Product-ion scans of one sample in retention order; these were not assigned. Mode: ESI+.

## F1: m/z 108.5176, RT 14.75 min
75.9459/5; 77.1076/5; 78.9989/6; 83.9955/28; 87.0045/22; 88.0032/31; 89.0098/11; 91.0666/7; 96.0096/6; 97.0094/62; 98.0136/100; 99.0342/7; 106.0159/28; 106.0580/5

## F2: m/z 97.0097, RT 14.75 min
76.9297/12; 78.9991/16; 79.0716/6; 83.9950/21; 86.0079/22; 87.0052/22; 88.0004/18; 93.0077/16; 94.0133/39; 97.0121/100

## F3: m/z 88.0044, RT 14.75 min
74.9975/21; 76.9330/38; 77.9963/13; 78.9991/34; 84.0041/22; 88.0034/100

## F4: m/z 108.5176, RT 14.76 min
75.9443/5; 78.0001/6; 78.9993/5; 87.0038/32; 88.0046/42; 89.0041/7; 95.0107/8; 96.0109/43; 97.0097/85; 97.0977/4; 98.0141/100; 105.0131/6; 106.0150/20; 107.0169/20

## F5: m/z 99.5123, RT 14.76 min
78.9989/18; 79.9974/6; 83.9973/6; 87.0055/5; 88.0043/69; 89.0014/11; 96.0096/3; 97.0098/100; 98.0074/25

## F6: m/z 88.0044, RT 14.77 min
79.0002/72; 84.0046/74; 85.0073/100; 88.0045/83

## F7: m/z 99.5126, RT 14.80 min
77.9993/12; 78.9990/17; 79.0190/2; 79.9967/3; 82.9966/5; 83.9957/2; 85.0219/2; 87.0043/64; 88.0046/59; 88.0253/7; 89.0032/13; 96.0099/63; 97.0096/100; 98.0072/24

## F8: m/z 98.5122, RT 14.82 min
77.9990/16; 78.9985/2; 82.9959/3; 86.0074/3; 87.0040/100; 88.0045/9; 95.0097/2; 96.0094/69; 97.0097/21

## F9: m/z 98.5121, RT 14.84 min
77.9990/15; 82.9965/5; 86.0066/3; 87.0045/100; 88.0045/8; 96.0092/85; 97.0100/10

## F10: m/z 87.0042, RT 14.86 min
75.0134/20; 77.0005/16; 77.9985/48; 87.0047/100

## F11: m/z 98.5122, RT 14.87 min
77.9993/13; 82.9968/3; 86.0074/2; 87.0042/100; 88.0045/5; 95.0114/2; 96.0094/65; 97.0096/5

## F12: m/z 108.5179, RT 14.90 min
77.9988/19; 82.9962/6; 86.0061/10; 87.0043/100; 95.0114/4; 96.0097/71; 98.0149/4; 105.0144/9

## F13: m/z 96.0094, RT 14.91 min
81.0333/7; 85.0005/10; 86.0055/100; 87.0044/17; 96.0092/30

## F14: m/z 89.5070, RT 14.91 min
77.9990/16; 82.9974/4; 87.0042/100; 88.0051/3

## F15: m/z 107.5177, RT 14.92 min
76.0033/11; 77.0017/23; 77.9986/17; 86.0072/100; 87.0050/53; 88.9329/26; 90.9489/10; 92.0180/9; 95.0122/98; 96.0094/32; 96.0370/12; 98.0056/9; 105.0379/13; 106.0104/16

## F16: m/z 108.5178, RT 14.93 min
77.9991/22; 82.9957/6; 86.0066/10; 87.0042/100; 95.0115/5; 96.0096/63; 98.0142/4; 99.9483/3; 105.0153/6

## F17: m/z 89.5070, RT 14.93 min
77.9990/11; 82.9964/2; 86.0064/4; 87.0043/100

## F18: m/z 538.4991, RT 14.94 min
95.0107/8; 228.9098/10; 250.9382/18; 334.7037/8; 341.0774/9; 403.9636/8; 480.4773/9; 486.2727/11; 489.7000/8; 498.4895/41; 498.9899/22; 507.4991/100; 507.9958/15; 516.5035/27

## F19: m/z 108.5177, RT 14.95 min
77.9989/19; 81.9375/10; 82.9962/4; 86.0069/16; 87.0044/100; 88.0049/7; 88.9321/4; 90.9473/7; 95.0117/3; 96.0096/32; 97.0106/13; 98.9424/3; 99.9479/13; 106.0136/4

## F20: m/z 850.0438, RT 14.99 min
258.9727/4; 357.9044/4; 568.2188/4; 606.2285/6; 635.9594/4; 675.9923/4; 727.7946/5; 768.6083/4; 770.2823/4; 774.5737/3; 808.0001/100; 808.9933/21; 823.8773/4; 850.0503/60

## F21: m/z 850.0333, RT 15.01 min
77.0427/3; 408.1624/2; 563.9605/3; 576.6648/3; 595.5696/4; 613.1616/3; 655.6852/3; 670.0615/3; 675.9930/3; 703.2676/3; 772.6557/3; 807.9270/6; 808.0006/100; 809.0139/15

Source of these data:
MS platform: maXis 4G
Run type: blank
Title: Nobel twin study blood plasma
